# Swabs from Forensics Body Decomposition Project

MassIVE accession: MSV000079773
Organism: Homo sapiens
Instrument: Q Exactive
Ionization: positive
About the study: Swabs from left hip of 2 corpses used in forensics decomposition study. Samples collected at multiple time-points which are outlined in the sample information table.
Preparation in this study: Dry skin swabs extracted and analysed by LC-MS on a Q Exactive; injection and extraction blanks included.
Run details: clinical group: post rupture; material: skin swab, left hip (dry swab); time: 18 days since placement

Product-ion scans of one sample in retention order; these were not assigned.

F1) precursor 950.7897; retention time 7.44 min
dominant, >70%: m/z 311.2940,297.2783
major, 30-70%: m/z 283.2625,312.2972
minor, 10-30%: m/z 339.3251,340.3287,298.2817
trace, <10%: m/z 95.0847,313.2999,81.0694

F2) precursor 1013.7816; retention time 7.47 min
dominant, >70%: m/z 1013.7828
trace, <10%: m/z 479.3231,729.5081,117.0926,173.1535,115.1120,480.3275,311.2939,312.3027,175.1349,730.5272,115.0767,233.1786,313.3046

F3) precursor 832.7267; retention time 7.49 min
dominant, >70%: m/z 311.2940
major, 30-70%: m/z 200.2371
minor, 10-30%: m/z 312.2973

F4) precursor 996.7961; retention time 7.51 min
dominant, >70%: m/z 283.2627
major, 30-70%: m/z 311.2939
minor, 10-30%: m/z 255.2314,284.2661,312.2972,297.2782
trace, <10%: m/z 298.2816,256.2347

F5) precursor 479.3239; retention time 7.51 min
dominant, >70%: m/z 479.3231
major, 30-70%: m/z 98.9846
minor, 10-30%: m/z 124.9376,311.1355
trace, <10%: m/z 142.9500,100.9899

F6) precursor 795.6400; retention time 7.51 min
dominant, >70%: m/z 795.6315
trace, <10%: m/z 101.0612,312.2977,311.2935,313.3006,117.0911,284.2713,283.2631,89.0611,87.0454,81.0325,270.3193,285.2743,175.1347

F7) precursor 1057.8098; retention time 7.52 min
dominant, >70%: m/z 1057.8087
trace, <10%: m/z 773.5394,312.3032,774.5564,98.9854,311.2996,87.0452,313.3062,135.1183

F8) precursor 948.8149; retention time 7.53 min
dominant, >70%: m/z 311.2939,339.3253
minor, 10-30%: m/z 340.3286,312.2972
trace, <10%: m/z 297.2782,283.2626,98.9845,367.3569,948.8097

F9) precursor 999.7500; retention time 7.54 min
dominant, >70%: m/z 283.2634,98.9845,311.2935,284.2664
major, 30-70%: m/z 312.3037,255.2358,95.0869
minor, 10-30%: m/z 715.5069,729.5309,285.2721,313.3053,117.0924,81.0711,121.1024

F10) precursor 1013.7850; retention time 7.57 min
dominant, >70%: m/z 1013.7828
trace, <10%: m/z 729.5096,730.5175,312.2970,479.3245,311.2935,313.3000,117.0912

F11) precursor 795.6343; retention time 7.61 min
dominant, >70%: m/z 795.6313
trace, <10%: m/z 101.0611,117.0925,81.0322,87.0452,311.2983,101.0543,270.3187,89.0609,312.3030,115.0768,81.0710,157.1239

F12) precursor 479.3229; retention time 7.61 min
dominant, >70%: m/z 479.3228,98.9845
minor, 10-30%: m/z 124.9376,311.1351

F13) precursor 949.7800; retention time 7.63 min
dominant, >70%: m/z 98.9845
minor, 10-30%: m/z 311.2939,143.0161
trace, <10%: m/z 339.3252,312.2975,297.2782

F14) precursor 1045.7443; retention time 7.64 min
dominant, >70%: m/z 1045.7518
minor, 10-30%: m/z 117.0925,143.0180
trace, <10%: m/z 175.1328,81.0324,115.0766,537.4033,329.2189,117.0839,89.0066,81.0709,115.0225,233.1765,479.3320

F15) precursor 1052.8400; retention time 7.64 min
dominant, >70%: m/z 311.2939
major, 30-70%: m/z 537.3943,538.3973
minor, 10-30%: m/z 312.2972,283.2627,539.3953
trace, <10%: m/z 284.2663

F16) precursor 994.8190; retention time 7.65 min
dominant, >70%: m/z 311.2940,297.2784
minor, 10-30%: m/z 298.2817,312.2972,283.2628
trace, <10%: m/z 325.3095,479.3227,480.3268

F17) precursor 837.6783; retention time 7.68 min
dominant, >70%: m/z 837.6782
trace, <10%: m/z 89.0611,200.2371,553.4077,270.3150,133.0876,87.0454,201.2411,283.2677,117.0912

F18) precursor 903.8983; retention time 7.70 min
dominant, >70%: m/z 270.3151
minor, 10-30%: m/z 200.2371,271.3184

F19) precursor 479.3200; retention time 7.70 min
dominant, >70%: m/z 479.3231
minor, 10-30%: m/z 124.9376,242.2839,311.1354,243.2872
trace, <10%: m/z 200.2369,98.9845,216.9226,270.3153,80.9484,142.9480,244.2265,90.9770,312.1387

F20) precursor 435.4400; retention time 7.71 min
dominant, >70%: m/z 200.2370
major, 30-70%: m/z 98.9845
minor, 10-30%: m/z 270.3151,201.2404

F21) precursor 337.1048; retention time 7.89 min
dominant, >70%: m/z 337.1039,296.1504
minor, 10-30%: m/z 290.8827,272.8718,149.0709,292.8747,274.8641
trace, <10%: m/z 315.8866,246.8875,297.1585,164.9505,314.8612,84.0821,320.1554

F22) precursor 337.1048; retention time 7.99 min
dominant, >70%: m/z 337.1041
minor, 10-30%: m/z 296.1507
trace, <10%: m/z 314.8601,308.8127,314.8214,274.8693,315.8897,290.8796,326.8226,291.1278,277.1466,84.9610,292.8793,84.0816

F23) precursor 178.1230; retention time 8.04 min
dominant, >70%: m/z 178.1251
major, 30-70%: m/z 119.0492,155.9745
minor, 10-30%: m/z 172.9523,131.9759,113.9638,91.0556
trace, <10%: m/z 98.9845,149.9868,132.9602,174.9874,88.0229,128.9513,141.9591

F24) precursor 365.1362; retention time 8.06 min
dominant, >70%: m/z 90.9773
major, 30-70%: m/z 319.1621,301.1512
minor, 10-30%: m/z 220.9364,281.1230,320.1682,310.8478,315.8909,232.9296,361.8746,320.7964,343.1650,224.9416,90.9482

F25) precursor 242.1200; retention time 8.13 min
dominant, >70%: m/z 105.0338
minor, 10-30%: m/z 242.1172,81.0713,220.9087
trace, <10%: m/z 123.1184,84.0820,231.9035,84.9610,106.0380

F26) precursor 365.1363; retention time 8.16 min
dominant, >70%: m/z 365.1351
major, 30-70%: m/z 90.9780
minor, 10-30%: m/z 319.1621,301.1496
trace, <10%: m/z 338.8449,320.1621,261.8499,337.8871

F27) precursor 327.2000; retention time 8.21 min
dominant, >70%: m/z 264.8724,89.0602
major, 30-70%: m/z 282.8833,226.8931,133.0876,208.8829
minor, 10-30%: m/z 318.9001,304.9066,236.8821,254.8924
trace, <10%: m/z 300.8893,177.1142,280.8893,107.0867

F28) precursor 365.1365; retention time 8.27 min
dominant, >70%: m/z 365.1353
major, 30-70%: m/z 90.9781
minor, 10-30%: m/z 319.1618
trace, <10%: m/z 90.9731,301.1492,78.9620,210.9242,305.1225

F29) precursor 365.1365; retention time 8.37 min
dominant, >70%: m/z 365.1349
minor, 10-30%: m/z 90.9780,301.1477,319.1594
trace, <10%: m/z 232.2152,339.2252,145.1095,347.6745,258.8680,174.0823

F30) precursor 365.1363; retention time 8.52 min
dominant, >70%: m/z 365.1351
minor, 10-30%: m/z 90.9780
trace, <10%: m/z 301.1495,319.1611,339.2231,140.0696

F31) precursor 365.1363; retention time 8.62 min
dominant, >70%: m/z 365.1357
minor, 10-30%: m/z 90.9780
trace, <10%: m/z 140.0692,319.1578,139.9173,84.9607,94.9959

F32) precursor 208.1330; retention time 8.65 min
dominant, >70%: m/z 149.0597,208.1362,203.9381
major, 30-70%: m/z 184.9692,186.9680,185.9278
minor, 10-30%: m/z 84.9602,192.1046,107.0507,150.0658,176.9834
trace, <10%: m/z 151.0407,105.0712,95.0870

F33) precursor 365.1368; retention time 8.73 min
dominant, >70%: m/z 365.1354
minor, 10-30%: m/z 90.9776
trace, <10%: m/z 220.9367,285.8792,301.1490,319.1630,117.0574,82.0584

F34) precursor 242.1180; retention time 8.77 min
dominant, >70%: m/z 105.0338
minor, 10-30%: m/z 242.1178,81.0712,95.0869
trace, <10%: m/z 196.9426,106.0384,195.9453,123.1178,220.9078,84.9608

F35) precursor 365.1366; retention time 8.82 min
dominant, >70%: m/z 365.1359
minor, 10-30%: m/z 90.9778
trace, <10%: m/z 140.0692,319.1635,301.1520,171.8433,85.0145,348.9021,304.2001,343.1635,97.1268

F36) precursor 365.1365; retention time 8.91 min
dominant, >70%: m/z 365.1353
minor, 10-30%: m/z 140.0695
trace, <10%: m/z 90.9776,339.2255,356.3210,288.8839,300.9182,86.9975,132.1498

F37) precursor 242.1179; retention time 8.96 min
dominant, >70%: m/z 105.0338
major, 30-70%: m/z 242.1181
minor, 10-30%: m/z 106.0384,81.0712
trace, <10%: m/z 196.9436,220.9085,195.9449,218.9623

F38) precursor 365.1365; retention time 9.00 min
dominant, >70%: m/z 90.9780
minor, 10-30%: m/z 273.1467
